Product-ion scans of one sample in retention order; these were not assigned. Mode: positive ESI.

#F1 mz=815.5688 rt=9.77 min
117.091:6 157.106:7 157.122:6 175.136:10 186.126:12 233.179:9 337.107:6 389.255:13 447.301:16 505.341:20 563.386:17 621.428:15 679.471:15 680.466:5 737.510:8 795.564:8 815.570:999

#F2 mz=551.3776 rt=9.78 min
142.071:28 154.056:25 174.074:72 175.073:60 203.097:62 204.093:63 207.020:36 209.036:39 232.117:106 233.112:43 247.050:56 249.059:43 282.284:34 291.161:30 307.109:36 365.151:36 367.145:27 389.254:33 481.233:36 539.279:26 551.375:999

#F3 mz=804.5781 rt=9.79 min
87.044:137 99.081:230 115.076:385 117.092:801 157.106:316 157.124:312 175.135:683 186.127:441 215.147:123 233.177:313 313.201:246 331.214:351 371.246:165 387.239:180 389.256:793 390.258:189 429.290:147 445.284:253 447.298:999 448.302:219 503.325:212 505.339:906 506.344:265 561.365:185 563.383:902 564.386:174 619.411:205 621.425:702 622.430:291 677.452:154 679.466:641 680.472:202 737.512:544 738.516:203 795.555:409 796.566:149

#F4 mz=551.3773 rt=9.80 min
148.073:30 155.079:29 174.074:100 175.072:37 175.133:38 203.097:89 204.094:28 207.017:22 209.034:55 232.115:70 233.112:30 247.050:62 249.064:69 251.066:22 289.099:23 338.118:27 365.155:30 389.252:29 423.191:48 447.299:24 549.341:23 551.376:999

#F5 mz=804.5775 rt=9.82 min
87.044:152 99.081:236 115.077:474 117.092:847 157.105:369 157.123:292 175.135:664 186.126:364 233.178:390 313.204:309 331.214:317 371.246:194 387.240:201 389.257:940 390.263:178 445.282:289 447.299:999 448.303:209 503.325:303 505.340:899 506.343:237 561.367:262 563.384:854 564.385:207 619.408:203 621.426:743 622.430:238 677.456:166 679.467:802 680.471:251 737.510:516 738.515:193 795.552:359 796.552:169 801.048:370 801.548:277

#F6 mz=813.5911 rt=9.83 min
99.082:201 115.076:323 117.091:696 157.111:232 175.131:422 185.117:169 186.125:553 215.153:172 233.176:228 273.192:155 302.215:150 313.205:224 331.215:179 337.107:507 387.244:239 389.259:391 445.281:155 447.304:690 448.303:168 503.325:219 505.342:662 561.362:147 563.381:999 564.388:200 619.408:152 621.424:594 622.431:298 679.467:645 680.462:323 735.505:141 737.510:369 795.558:390 796.560:154

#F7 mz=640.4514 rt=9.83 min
325.201:29 337.113:23 640.451:999

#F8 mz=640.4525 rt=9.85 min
173.154:10 325.204:15 337.113:14 637.447:7 640.452:999

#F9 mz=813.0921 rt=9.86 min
99.081:323 115.076:429 117.091:781 175.133:743 186.123:577 215.163:266 233.178:477 244.169:275 313.205:323 331.212:298 337.106:791 338.116:263 371.251:279 389.258:557 445.281:391 447.298:999 448.302:461 505.341:657 506.338:295 561.356:247 563.386:944 564.385:295 619.422:250 621.427:868 622.428:471 679.464:855 680.473:314 737.520:560 738.515:359 795.551:778 813.090:247

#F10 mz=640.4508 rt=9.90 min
115.113:9 325.202:16 337.110:11 640.451:999

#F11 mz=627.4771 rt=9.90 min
59.050:55 81.031:96 115.112:564 117.091:309 173.155:999 174.158:162 175.132:100 190.907:73 231.199:228 233.171:58 311.219:109 329.237:68 369.264:169 371.244:166 372.243:58 427.310:73 429.288:155 430.288:62 445.318:63 485.357:119 487.330:115 503.359:84 542.012:67 543.401:118 544.393:90 561.402:121 601.433:113 624.038:805 624.388:65 625.047:148 625.432:81

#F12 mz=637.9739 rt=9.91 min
115.114:535 173.158:933 325.203:999 337.111:614 369.269:373

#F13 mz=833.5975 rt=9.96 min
99.080:218 115.076:310 117.091:764 157.105:204 157.124:320 175.135:652 186.127:346 215.150:190 233.176:462 313.204:264 331.215:194 371.246:156 387.245:117 389.256:565 390.264:179 445.282:187 447.297:999 448.297:245 503.325:189 505.339:836 506.346:231 561.370:143 563.384:689 564.383:275 619.417:154 621.426:622 622.423:157 677.457:126 679.467:613 680.471:270 735.490:114 737.510:547 738.513:204 795.546:373 796.548:187 830.062:143

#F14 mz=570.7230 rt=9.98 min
174.074:62 175.071:42 203.095:22 204.089:13 207.017:11 209.035:17 232.119:24 233.114:23 234.110:12 249.064:26 261.132:12 290.161:13 291.103:9 305.095:12 307.109:11 309.099:13 337.105:9 365.150:17 367.158:9 409.276:13 425.189:13 447.294:13 505.353:9 539.289:9 563.383:19 569.054:10 570.723:999

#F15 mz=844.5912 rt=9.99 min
115.077:7 117.091:16 157.105:5 157.126:8 175.134:10 186.127:16 215.148:10 233.180:12 244.169:8 291.220:6 302.213:5 313.197:8 331.212:6 337.106:8 389.257:21 447.299:24 448.304:9 505.337:18 563.386:21 621.423:18 622.429:6 679.465:14 680.472:7 737.505:14 738.516:6 795.554:10 844.590:999

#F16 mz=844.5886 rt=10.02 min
117.091:16 157.105:13 175.135:15 186.126:17 233.174:10 244.171:8 313.200:6 331.220:6 337.110:6 389.255:20 447.296:17 503.321:5 505.337:15 563.383:17 564.382:6 621.434:12 622.428:6 679.467:16 680.469:6 737.507:12 738.520:6 795.545:16 842.117:7 842.577:6 844.588:999

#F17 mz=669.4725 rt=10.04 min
115.113:14 365.139:21 667.406:51 669.472:999

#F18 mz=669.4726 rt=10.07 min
115.114:8 173.157:9 231.199:8 325.203:13 365.142:14 667.412:25 669.471:999

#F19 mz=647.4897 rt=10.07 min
115.078:39 115.111:51 117.090:116 173.158:58 175.134:128 337.108:999 338.110:70

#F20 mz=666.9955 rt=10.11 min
115.112:429 173.156:999 185.137:481 365.140:575 663.467:398 664.471:419

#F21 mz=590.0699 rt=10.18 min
115.074:10 117.090:13 154.061:9 155.079:10 174.074:30 175.071:13 175.137:13 203.096:20 204.093:18 207.019:8 232.114:12 233.114:12 247.050:11 249.066:19 261.137:13 290.158:9 365.147:12 389.257:10 447.299:18 448.306:8 467.312:9 481.237:10 505.343:13 563.383:15 590.069:999

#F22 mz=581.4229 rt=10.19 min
115.076:256 117.092:483 157.106:228 175.133:352 186.126:215 233.178:259 313.202:424 322.207:203 331.212:360 342.222:191 351.229:488 371.245:320 380.253:785 380.751:328 389.254:968 390.259:201 408.260:197 409.271:999 409.774:276 438.293:745 438.791:404 439.300:210 445.284:247 447.296:950 466.305:206 467.312:845 467.812:233 487.333:203 496.336:596 496.832:271 503.325:270 505.341:658 525.355:212 554.376:268 563.382:412 579.357:307

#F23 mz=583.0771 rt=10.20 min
115.076:323 117.092:456 157.106:193 157.120:173 175.134:354 186.127:179 313.204:317 322.209:187 331.212:325 351.228:483 371.244:358 380.250:725 380.750:251 387.239:178 389.256:907 390.257:193 400.265:171 409.272:597 409.773:382 429.283:212 438.293:825 438.793:416 445.280:272 447.297:999 448.299:266 467.315:511 467.812:331 496.332:379 496.837:263 503.323:205 505.340:566 525.356:256 525.859:198 545.369:168 554.372:208 563.380:281

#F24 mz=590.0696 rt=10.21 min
117.090:14 155.079:16 174.071:21 175.072:14 175.133:9 203.094:21 204.097:12 207.023:8 209.033:10 232.115:21 233.113:16 247.051:8 249.065:18 262.135:8 313.202:8 380.250:10 389.257:14 390.258:11 409.272:10 423.197:12 447.297:15 481.236:7 505.340:13 539.281:8 563.379:12 590.070:999

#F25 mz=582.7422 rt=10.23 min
117.091:599 174.072:238 175.135:389 186.126:331 233.177:185 313.202:517 322.206:190 331.212:357 342.222:214 351.230:493 371.246:484 380.247:587 380.754:416 389.255:809 390.260:215 408.261:180 409.271:877 409.775:448 429.287:324 438.295:774 438.792:438 445.284:211 447.297:999 448.303:318 467.312:680 467.818:349 487.329:207 496.338:370 496.838:265 505.337:472 506.345:179 525.352:257 525.852:288 554.375:244 563.383:451 580.383:202

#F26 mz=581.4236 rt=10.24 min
115.076:222 117.092:459 157.105:176 175.135:274 186.128:241 233.179:231 313.201:369 331.210:310 342.225:215 351.229:476 371.242:309 380.249:981 380.750:203 387.239:236 389.253:744 390.258:197 400.270:180 408.261:234 409.270:777 409.771:392 437.284:261 438.292:922 438.794:440 445.283:191 447.297:999 448.302:314 467.312:896 467.818:363 496.334:578 496.834:357 505.339:908 525.357:290 525.857:197 554.375:263 563.381:381 579.353:352

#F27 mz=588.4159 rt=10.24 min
99.081:205 115.076:247 117.091:226 155.080:313 174.073:999 175.073:194 175.137:220 203.096:543 204.096:229 232.116:633 233.114:314 247.047:178 249.060:443 251.064:277 261.137:540 290.159:231 291.153:167 313.205:271 365.148:330 389.254:412 390.254:194 409.266:192 409.775:176 447.298:293 467.315:180 505.329:204 539.278:237 563.376:289

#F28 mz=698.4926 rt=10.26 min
173.157:13 231.202:14 698.492:999

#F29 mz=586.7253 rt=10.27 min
115.077:344 117.092:549 155.081:757 161.086:251 174.075:619 175.071:283 175.134:266 203.097:668 232.117:685 233.177:283 249.054:270 313.205:290 351.226:340 371.245:307 372.252:288 380.245:277 380.757:268 389.253:906 409.273:726 409.776:426 410.274:320 438.291:296 438.804:231 447.296:999 448.299:508 467.314:400 467.811:337 481.232:402 496.341:231 505.338:404 506.342:352 525.360:236 558.019:262 563.385:340

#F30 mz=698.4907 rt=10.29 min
115.110:12 173.157:18 337.108:9 384.329:13 695.484:14 695.733:9 698.492:999

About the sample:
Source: Homo sapiens
Instrument: maXis
Preparation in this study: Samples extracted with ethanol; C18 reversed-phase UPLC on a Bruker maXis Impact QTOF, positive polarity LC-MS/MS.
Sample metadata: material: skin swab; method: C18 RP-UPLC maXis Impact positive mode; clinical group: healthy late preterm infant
